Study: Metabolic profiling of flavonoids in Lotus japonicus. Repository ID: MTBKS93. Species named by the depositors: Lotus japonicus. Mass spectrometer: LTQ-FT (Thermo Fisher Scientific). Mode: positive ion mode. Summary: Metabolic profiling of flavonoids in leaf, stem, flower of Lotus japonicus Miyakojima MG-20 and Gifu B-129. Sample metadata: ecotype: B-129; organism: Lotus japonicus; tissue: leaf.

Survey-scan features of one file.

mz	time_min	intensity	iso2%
998.7336	33.61	2.5e4	-
665.8238	33.61	2.0e4	-
772.3813	33.62	4.0e4	-
287.1599	33.62	2.5e4	-
825.7975	33.62	7.2e4	-
825.3964	33.64	6.1e4	-
869.2706	33.64	3.2e4	-
1031.7444	33.64	2.6e4	-
799.7899	33.64	2.3e4	-
665.9913	33.65	3.9e4	-
741.2233	33.65	3.8e4	-
1031.4942	33.65	2.0e4	-
825.5676	33.66	7.3e4	-
998.4836	33.66	3.5e4	-
688.1656	33.67	4.3e4	-
825.1957	33.67	3.6e4	-
799.1695	33.68	6.8e4	-
1118.6575	33.68	6.1e4	-
826.1968	33.68	3.8e4	-
377.0395	33.69	6.3e4	-
799.9906	33.69	2.6e4	-
687.9985	33.70	4.2e4	-
799.5899	33.70	3.8e4	-
266.2324	33.72	3.5e4	-
666.3257	33.72	2.8e4	-
1031.9952	33.72	1.8e4	-
772.9807	33.73	3.3e4	-
798.7874	33.73	3.1e4	-
271.1878	33.73	2.5e4	-
1125.6377	33.74	1.1e5	-
798.9879	33.75	5.9e4	-
826.2960	33.75	2.2e4	-
852.2554	33.75	1.8e4	-
249.2059	33.76	3.8e4	-
998.9846	33.76	2.8e4	-
666.4927	33.76	2.3e4	-
1101.6547	33.76	1.7e4	-
772.3789	33.78	2.4e4	-
687.8316	33.78	2.2e4	-
644.4856	33.78	1.6e4	-
799.1894	33.79	1.1e5	-
665.8249	33.79	8.5e4	-
771.3385	33.79	3.6e4	-
271.1879	33.79	2.9e4	-
679.1181	33.79	2.3e4	-
965.4726	33.79	2.1e4	-
376.0380	33.81	6.4e4	-
380.0322	33.81	2.3e4	-
773.1812	33.81	2.3e4	-
634.1248	33.81	1.6e4	-
1208.2973	33.83	8.9e4	-
1204.4421	33.83	2.9e4	-
723.1352	33.83	2.2e4	-
1206.3510	33.83	2.0e4	-
965.7245	33.83	1.8e4	-
814.9877	33.84	8.0e4	90
1227.2798	33.84	6.5e4	30
772.7804	33.84	5.7e4	-
1189.3236	33.84	4.9e4	28
772.5792	33.84	4.8e4	-
818.9817	33.84	4.0e4	41
298.0831	33.84	4.0e4	-
1245.2492	33.84	1.6e4	-
433.1125	33.85	6.8e4	-
1208.7991	33.86	9.8e4	-
633.1215	33.86	5.6e4	-
799.3894	33.86	4.9e4	-
618.1510	33.86	4.6e4	-
614.6410	33.86	4.3e4	-
1203.4387	33.86	4.3e4	-
912.7231	33.86	3.7e4	-
1251.2375	33.86	3.4e4	-
605.6544	33.86	3.3e4	-
622.1256	33.86	3.1e4	-
626.1222	33.86	2.2e4	-
644.1517	33.86	1.8e4	-
757.2188	33.86	1.6e4	-
1243.2433	33.87	5.6e4	-
249.2059	33.87	3.8e4	-
1255.2362	33.87	2.1e4	-
826.1515	33.87	1.9e4	-
605.6444	33.87	1.6e4	-
773.3801	33.88	1.7e4	-
614.1391	33.89	7.9e4	-
912.2215	33.89	7.2e4	-
551.3427	33.90	2.7e4	-
965.2259	33.90	2.2e4	-
770.3374	33.90	4.3e4	-
1253.2370	33.90	2.2e4	-
266.2325	33.92	3.5e4	-
1244.2469	33.92	3.1e4	-
812.9899	33.93	3.7e4	-
813.2444	33.93	7.7e4	16
249.2059	33.93	4.2e4	-
746.5725	33.93	2.0e4	-
1139.6178	33.94	5.1e4	-
1125.6401	33.97	6.8e4	-
822.1983	33.97	2.0e4	-
746.1716	34.00	2.1e4	-
766.5774	34.00	1.7e4	-
746.3717	34.01	2.2e4	-
266.2325	34.03	3.7e4	-
719.7625	34.04	1.6e4	-
1140.6199	34.07	3.3e4	-
611.2172	34.08	2.2e4	-
685.5010	34.10	2.4e4	-
378.0349	34.11	5.7e4	-
822.3973	34.11	1.7e4	-
460.1448	34.12	1.7e4	-
609.2684	34.14	1.8e4	-
271.1877	34.15	2.0e4	-
793.1860	34.15	1.6e4	-
766.7784	34.17	1.9e4	-
871.2861	34.18	2.1e4	-
610.2155	34.19	9.0e4	-
1125.6428	34.19	7.1e4	-
271.1877	34.20	2.3e4	-
380.0320	34.20	2.1e4	-
207.1589	34.21	1.1e5	-
1139.6103	34.24	6.0e4	-
1142.6554	34.27	1.9e4	-
271.1879	34.29	2.3e4	-
297.5832	34.29	1.7e4	-
813.9950	34.30	1.7e4	-
740.3690	34.31	2.1e4	-
845.2162	34.32	2.0e4	-
295.0919	34.32	1.8e4	-
615.1672	34.35	1.6e4	-
266.2324	34.36	3.4e4	-
810.3956	34.38	9.2e4	-
295.0922	34.39	4.6e4	-
1142.6635	34.40	1.8e4	-
740.1697	34.41	1.7e4	-
769.5808	34.43	2.0e4	-
249.2058	34.43	3.8e4	-
271.1877	34.43	2.2e4	-
550.8487	34.43	1.7e4	-
640.2235	34.45	2.3e4	-
266.2324	34.47	3.3e4	-
550.8486	34.48	1.9e4	-
763.2056	34.50	1.6e4	-
771.3178	34.51	3.0e4	-
494.2514	34.51	2.7e4	-
207.1604	34.52	8.0e4	-
1140.6111	34.52	2.5e4	-
380.0319	34.53	1.7e4	-
278.6059	34.54	8.8e4	-
377.0418	34.54	6.6e4	-
814.9640	34.54	2.8e4	-
551.3414	34.54	2.7e4	-
477.2331	34.54	4.3e4	-
266.2324	34.54	3.2e4	-
247.1298	34.54	2.4e4	-
741.2057	34.54	1.6e4	-
249.2059	34.56	3.8e4	-
515.1888	34.56	3.4e4	-
955.2474	34.56	2.7e4	-
970.4849	34.56	2.3e4	-
500.2184	34.56	2.1e4	-
817.9884	34.56	2.0e4	-
271.1878	34.56	1.8e4	-
927.7662	34.56	1.8e4	-
1101.6550	34.57	2.0e4	-
531.1522	34.57	1.8e4	-
266.2324	34.62	3.6e4	-
1011.3336	34.62	2.0e4	-
562.3339	34.62	1.6e4	-
380.0342	34.63	7.8e4	-
834.9913	34.63	5.0e4	-
1151.2847	34.64	3.2e4	-
822.1977	34.64	1.7e4	-
271.1878	34.65	2.0e4	-
810.9967	34.65	1.7e4	-
810.3944	34.66	8.4e4	-
795.7908	34.66	2.9e4	-
282.5776	34.67	2.7e4	-
758.5012	34.67	1.9e4	-
674.6694	34.67	1.7e4	-
674.8930	34.67	1.6e4	-
1011.1666	34.68	2.8e4	-
835.2881	34.68	2.7e4	-
822.5983	34.68	1.7e4	-
610.2687	34.69	7.4e4	-
1011.8372	34.69	1.8e4	-
1010.9967	34.69	1.6e4	-
867.1444	34.70	2.7e4	-
867.2879	34.70	2.0e4	-
587.1373	34.71	6.5e4	-
758.7521	34.71	4.6e4	-
1192.6853	34.71	3.7e4	-
266.2325	34.72	3.3e4	-
758.6274	34.72	2.6e4	-
866.8574	34.72	1.8e4	-
927.7636	34.74	3.0e4	-
674.5579	34.74	2.5e4	-
1110.6626	34.74	1.8e4	-
595.1656	34.75	6.0e4	-
378.0350	34.76	6.5e4	-
867.0011	34.76	3.9e4	-
1043.7334	34.76	1.9e4	-
709.7477	34.76	1.7e4	-
903.2552	34.78	2.8e4	-
835.0871	34.78	2.3e4	-
674.4467	34.78	1.8e4	-
795.9890	34.79	2.5e4	-
1127.6865	34.79	1.7e4	-
1192.5507	34.79	1.7e4	-
759.5361	34.79	2.3e4	-
835.1867	34.79	1.8e4	-
834.8872	34.79	1.6e4	-
1043.8584	34.79	1.6e4	-
796.1898	34.79	1.6e4	-
928.0975	34.79	1.6e4	-
249.2059	34.81	3.9e4	-
1043.6097	34.81	2.6e4	-
687.3621	34.81	2.2e4	-
610.2660	34.82	4.6e4	-
918.1826	34.82	1.8e4	-
640.8056	34.82	1.8e4	-
446.1656	34.82	1.7e4	-
854.4059	34.84	1.8e4	-
378.0349	34.86	6.3e4	6
824.6334	34.86	2.1e4	-
824.8340	34.86	1.9e4	-
687.5297	34.87	2.1e4	-
814.9610	34.88	5.0e4	-
769.5770	34.90	4.4e4	-
549.2540	34.93	5.9e4	-
594.1796	34.94	1.9e4	-
1142.6586	34.94	1.7e4	-
611.1606	34.95	2.3e4	-
787.3059	34.95	1.7e4	-
266.2324	34.97	3.5e4	-
584.2912	34.97	2.2e4	-
751.2653	34.97	2.1e4	-
786.3024	34.98	3.6e4	-
570.8281	34.99	3.0e4	-
378.0349	35.00	6.1e4	-
556.2598	35.03	4.4e4	-
521.2228	35.03	2.9e4	-
271.1878	35.03	2.4e4	-
911.2809	35.03	2.0e4	-
933.2653	35.04	3.6e4	-
1101.6548	35.04	1.9e4	-
249.2059	35.08	3.5e4	-
377.0428	35.08	3.0e4	-
763.2048	35.09	5.3e4	-
370.6123	35.09	2.7e4	-
1140.6050	35.10	3.0e4	-
378.0350	35.11	6.2e4	-
566.2806	35.11	3.1e4	-
743.2295	35.12	2.8e4	-
433.1128	35.12	1.6e4	-
376.0380	35.14	7.2e4	-
249.2058	35.14	3.3e4	-
655.1980	35.15	3.3e4	-
1003.3285	35.17	2.2e4	-
811.4177	35.20	5.8e4	-
314.1232	35.20	3.5e4	-
617.1443	35.20	2.2e4	-
951.1893	35.21	3.4e4	53
944.1983	35.21	3.0e4	-
565.1551	35.23	7.0e4	-
464.1161	35.24	8.0e4	-
943.1948	35.25	7.6e4	-
800.2602	35.25	3.6e4	-
279.0861	35.25	2.2e4	-
765.2233	35.26	3.3e4	-
1129.3388	35.26	2.8e4	-
911.2446	35.26	2.0e4	-
1164.0653	35.26	1.6e4	-
464.6166	35.28	2.3e4	-
871.2859	35.28	2.1e4	-
266.2324	35.29	3.7e4	-
1143.3303	35.29	1.8e4	-
810.3924	35.30	7.1e4	-
335.0504	35.30	3.1e4	-
249.2058	35.31	4.1e4	-
315.1265	35.31	1.8e4	-
945.2001	35.31	1.7e4	-
610.2681	35.33	1.1e5	-
927.2226	35.35	1.0e5	-
647.1061	35.35	6.5e4	12
615.1551	35.35	2.5e4	-
562.3336	35.35	1.8e4	-
562.8431	35.35	1.7e4	-
997.7761	35.36	2.6e4	-
760.2044	35.37	8.5e4	-
637.1507	35.37	3.6e4	-
306.0806	35.37	1.6e4	-
380.0328	35.38	1.0e5	-
646.0983	35.38	4.2e4	-
319.0787	35.39	6.9e4	-
905.3696	35.39	2.3e4	-
908.2481	35.39	1.7e4	-
307.5845	35.39	1.6e4	-
655.0998	35.40	6.2e4	68
620.1460	35.40	1.7e4	-
378.0350	35.42	7.1e4	-
249.2058	35.42	3.2e4	-
335.0526	35.42	3.1e4	-
659.0954	35.42	2.6e4	-
609.2684	35.42	2.4e4	-
304.6407	35.42	1.8e4	-
631.1343	35.43	2.9e4	-
811.9191	35.43	2.1e4	-
906.3024	35.43	1.6e4	-
1125.6427	35.44	1.1e5	-
1163.9006	35.46	3.7e4	-
611.2902	35.46	3.5e4	-
271.1878	35.46	2.0e4	-
376.0380	35.48	6.8e4	-
249.2057	35.48	3.3e4	-
599.1969	35.49	6.0e4	-
810.3928	35.50	6.0e4	-
997.7708	35.51	2.4e4	-
538.2280	35.53	3.8e4	-
997.3418	35.53	3.6e4	-
839.2727	35.53	2.0e4	-
802.2759	35.53	1.7e4	-
1163.7315	35.54	4.5e4	-
615.1546	35.55	4.2e4	-
503.1911	35.56	5.3e4	-
271.1878	35.56	2.4e4	-
250.2093	35.57	3.0e4	-
703.1486	35.57	2.8e4	-
997.1986	35.57	2.7e4	-
266.2324	35.59	3.5e4	-
1163.2305	35.59	2.3e4	-
207.1606	35.60	1.1e5	-
1153.1954	35.60	2.6e4	-
997.6284	35.60	3.3e4	-
611.2149	35.61	3.6e4	-
575.1758	35.62	3.1e4	-
372.9148	35.63	1.7e4	-
249.2059	35.64	4.3e4	-
271.1877	35.64	2.5e4	-
1101.6545	35.64	2.2e4	-
997.7706	35.65	1.9e4	-
605.1864	35.67	4.5e4	-
1164.0650	35.67	1.9e4	-
640.2235	35.68	1.1e5	-
645.1787	35.68	3.6e4	-
670.2339	35.68	2.8e4	-
1070.9659	35.69	3.0e4	-
250.2108	35.69	2.9e4	-
266.2323	35.70	3.4e4	-
999.7050	35.70	2.4e4	-
1163.0646	35.70	1.6e4	-
610.2651	35.71	6.7e4	-
1395.8831	35.71	3.8e4	-
374.1444	35.71	2.4e4	-
999.6430	35.72	3.1e4	-
1163.5650	35.73	4.1e4	-
1071.0398	35.73	2.5e4	-
1153.1183	35.73	1.6e4	-
1070.8276	35.76	2.5e4	-
1071.1833	35.76	2.0e4	-
1140.6143	35.77	3.8e4	-
1071.1121	35.78	2.2e4	-
1071.2566	35.78	3.6e4	-
1070.8976	35.79	2.7e4	-
594.1815	35.81	2.0e4	-
997.9148	35.81	1.9e4	-
1153.2731	35.81	1.8e4	-
937.4743	35.81	1.6e4	-
1153.3494	35.82	2.2e4	-
997.4812	35.85	3.0e4	-
1153.1184	35.85	1.8e4	-
1070.7535	35.85	1.6e4	-
999.5704	35.87	1.8e4	-
551.3426	35.88	1.9e4	-
999.6387	35.89	1.9e4	-
849.2418	35.90	4.7e4	-
266.2324	35.90	3.4e4	-
377.0413	35.91	2.5e4	-
1163.3953	35.93	5.6e4	-
1153.3510	35.93	1.9e4	-
266.2324	35.95	3.6e4	-
999.7715	35.95	1.6e4	-
249.2058	35.96	3.5e4	-
378.0350	35.98	6.4e4	-
321.1080	35.99	3.8e4	-
380.0331	36.00	7.1e4	-
763.1708	36.00	2.5e4	-
1249.2050	36.00	1.8e4	-
763.0812	36.01	2.8e4	-
610.2128	36.03	3.4e4	-
763.2642	36.04	6.8e4	-
575.1755	36.04	1.7e4	-
1140.6539	36.07	5.7e4	-
249.2058	36.07	4.1e4	-
565.1549	36.07	2.1e4	-
1049.2337	36.07	1.6e4	-
932.5431	36.08	4.9e4	-
250.2102	36.08	3.8e4	-
839.2882	36.10	4.4e4	-
932.3194	36.10	2.7e4	-
932.4307	36.10	2.6e4	-
1049.1091	36.10	1.8e4	-
